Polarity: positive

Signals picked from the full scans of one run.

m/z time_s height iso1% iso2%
608.618 232 3.2e1 - -
318.033 232 2.4e1 - -
683.076 232 1.5e1 - -
338.547 232 3.6e1 35 -
676.073 232 1.4e1 - -
1145.294 233 6.8e1 - -
1198.224 233 3.3e1 - -
591.594 233 1.2e1 - -
588.131 233 1.7e1 - -
549.123 233 1.2e1 - -
592.112 234 3.3e1 - -
157.999 234 1.1e1 - -
385.124 235 2.6e1 - -
896.140 235 1.6e1 - -
723.094 235 1.4e1 - -
1274.216 236 6.7e1 - -
128.952 236 5.0e1 - -
627.160 236 4.6e1 - -
1276.232 236 3.1e1 - -
545.033 236 3.0e1 - -
609.145 236 6.5e1 - -
634.141 236 3.3e1 - -
706.078 236 1.3e1 - -
787.195 237 3.5e1 - -
757.224 237 1.8e1 - -
215.123 237 1.2e1 - -
141.962 238 3.7e1 - -
757.212 238 2.6e1 - -
112.013 238 1.8e1 - -
149.020 238 1.0e1 - -
141.959 238 4.5e1 - -
110.017 238 1.7e1 - -
175.147 239 4.8e1 - -
145.930 240 1.2e1 - -
130.967 241 6.1e1 - -
613.141 241 2.0e1 - -
263.134 241 1.1e1 - -
580.147 241 1.1e1 - -
186.962 242 3.2e1 - -
112.019 242 1.2e1 - -
158.005 243 1.3e1 - -
155.069 243 1.1e1 - -
619.068 244 6.8e1 - -
592.113 244 6.7e1 - -
1151.282 244 6.1e1 - -
665.076 244 5.5e1 - -
1185.231 244 3.8e1 - -
330.550 244 3.0e1 - -
603.105 244 2.6e1 - -
667.089 244 2.5e1 - -
1153.282 244 2.0e1 - -
310.541 244 1.4e1 - -
664.071 244 7.0e1 - -
1747.358 244 5.4e1 - -
1131.320 244 5.3e1 - -
591.608 244 4.4e1 - -
727.204 245 5.8e1 - -
659.083 245 1.5e1 - -
141.956 245 3.8e1 - -
567.698 245 2.8e1 - -
701.085 245 1.1e1 - -
293.062 246 3.4e1 - -
439.005 247 2.2e1 - -
840.096 247 1.7e1 - -
111.982 247 1.5e1 - -
581.147 247 4.3e1 - -
481.103 247 1.9e1 - -
431.100 248 4.4e1 - -
151.040 248 2.8e1 - -
156.961 248 1.2e1 - -
610.243 249 1.1e1 - -
771.169 250 6.1e1 - -
619.072 250 4.1e1 - -
664.068 250 4.7e1 - -
592.117 250 3.2e1 - -
618.558 250 1.7e1 - -
568.956 250 1.2e1 - -
1182.212 251 3.6e1 - -
593.119 251 3.1e1 - -
1183.236 251 2.7e1 - -
310.037 251 1.7e1 - -
569.279 251 1.5e1 - -
159.097 252 2.2e1 - -
159.103 253 2.8e1 - -
112.960 253 1.8e1 - -
581.142 254 2.2e1 - -
112.016 254 1.8e1 - -
757.229 254 2.3e1 - -
186.959 255 3.3e1 - -
612.154 255 1.5e1 - -
114.974 255 1.5e1 - -
611.163 255 4.9e1 - -
787.186 255 1.4e1 - -
117.933 256 1.1e1 - -
128.952 257 5.0e1 - -
449.096 257 1.3e1 - -
651.081 257 2.8e1 - -
618.138 257 2.6e1 - -
111.986 259 1.9e1 - -
115.963 260 1.4e1 - -
